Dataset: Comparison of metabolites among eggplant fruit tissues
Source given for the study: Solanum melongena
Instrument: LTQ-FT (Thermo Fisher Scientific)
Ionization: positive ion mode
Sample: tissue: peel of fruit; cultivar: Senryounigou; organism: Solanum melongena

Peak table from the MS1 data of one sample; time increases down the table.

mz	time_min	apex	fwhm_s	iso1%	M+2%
235.177	28.96	2.4e3	36	-	-
266.233	28.96	1.7e3	21	-	-
304.641	28.96	1.4e3	188	-	-
188.016	28.96	9.3e2	52	-	-
714.589	28.96	7.9e2	41	-	-
198.185	29.00	1.4e3	36	-	-
565.228	29.00	1.2e3	38	-	-
1102.581	29.00	1.1e3	92	-	-
262.183	29.00	1.0e3	54	-	-
716.560	29.00	1.0e3	28	-	-
1124.777	29.00	8.6e2	23	-	-
540.947	29.05	3.8e3	108	-	-
609.320	29.05	1.1e3	62	-	-
391.288	29.05	1.1e3	36	-	-
796.429	29.05	8.2e2	62	-	-
559.342	29.05	7.5e2	21	-	-
524.391	29.09	2.2e3	110	-	-
482.330	29.09	1.1e3	31	-	-
1124.599	29.09	8.3e2	33	-	-
811.330	29.09	6.7e2	26	-	-
236.179	29.09	6.2e2	55	-	-
378.009	29.09	5.9e2	36	-	-
508.268	29.13	3.0e3	10	-	-
677.316	29.13	2.5e3	26	-	-
810.392	29.13	1.5e3	80	-	-
1140.704	29.13	1.1e3	65	-	-
810.482	29.13	8.5e2	70	-	-
610.269	29.13	6.5e2	23	-	-
694.344	29.17	2.6e3	15	-	-
391.271	29.17	7.3e2	23	-	-
677.284	29.17	6.5e2	18	-	-
304.637	29.22	1.5e3	142	-	-
611.288	29.22	1.3e3	178	-	-
524.333	29.22	1.0e3	39	-	-
1101.823	29.22	1.0e3	55	-	-
1118.552	29.22	9.9e2	85	-	-
796.520	29.22	9.4e2	26	-	-
379.049	29.22	6.7e2	23	-	-
524.353	29.26	1.8e3	119	-	-
524.363	29.35	2.1e3	31	-	-
1132.657	29.35	9.2e2	26	-	-
117.589	29.35	7.8e2	60	-	-
469.338	29.35	6.9e2	29	-	-
810.500	29.35	5.5e2	34	-	-
714.588	29.35	5.4e2	18	-	-
236.184	29.39	2.4e3	105	-	-
1147.760	29.39	1.2e3	78	-	-
1134.749	29.39	1.2e3	26	-	-
1120.696	29.39	7.4e2	18	-	-
380.027	29.43	7.7e2	100	-	-
377.022	29.43	6.7e2	31	-	-
1124.598	29.43	5.2e2	23	-	-
812.419	29.48	8.6e2	16	-	-
796.454	29.48	6.5e2	26	-	-
811.856	29.48	6.5e2	16	-	-
405.448	29.52	1.0e3	135	-	-
304.648	29.52	8.1e2	39	-	-
625.291	29.52	6.0e2	26	-	-
540.947	29.57	3.6e3	34	73	-
266.232	29.57	2.0e3	87	-	-
470.357	29.57	1.2e3	112	-	-
377.986	29.57	4.4e2	21	-	-
524.362	29.61	1.6e3	16	-	-
559.353	29.61	7.7e2	16	-	-
625.254	29.65	3.6e3	13	-	-
380.022	29.65	1.4e3	31	-	-
524.401	29.65	8.4e2	21	-	-
189.015	29.65	7.3e2	50	-	-
694.343	29.70	2.5e3	26	-	-
236.185	29.70	1.8e3	10	-	-
377.043	29.70	1.2e3	42	-	-
678.321	29.70	8.4e2	21	-	-
550.829	29.74	5.0e2	13	-	-
524.363	29.78	1.5e3	26	-	-
1103.673	29.78	8.2e2	47	-	-
379.046	29.78	7.2e2	66	-	-
249.206	29.83	1.5e3	80	-	-
304.641	29.83	1.4e3	39	-	-
188.017	29.83	1.2e3	97	-	-
626.280	29.83	1.1e3	50	-	-
610.270	29.83	7.5e2	21	-	-
379.039	29.87	3.2e3	112	-	-
378.016	29.87	2.2e3	42	-	-
376.019	29.92	2.1e3	29	-	-
1118.638	29.92	1.7e3	166	-	-
666.321	29.92	1.4e3	46	-	-
308.001	29.92	1.2e3	47	-	-
525.383	29.92	1.2e3	45	-	-
405.197	29.92	1.1e3	175	-	-
1124.737	29.92	9.6e2	23	-	-
540.624	29.92	6.4e2	52	-	-
1101.746	29.96	2.6e3	736	-	-
1494.510	29.96	1.5e3	51	-	-
799.494	30.04	1.5e3	35	-	-
266.233	30.04	1.4e3	18	-	-
682.343	30.04	1.2e3	35	-	-
1102.537	30.04	1.0e3	47	-	-
1119.645	30.09	1.4e3	13	-	-
1123.732	30.09	1.2e3	30	-	-
224.186	30.09	1.0e3	32	-	-
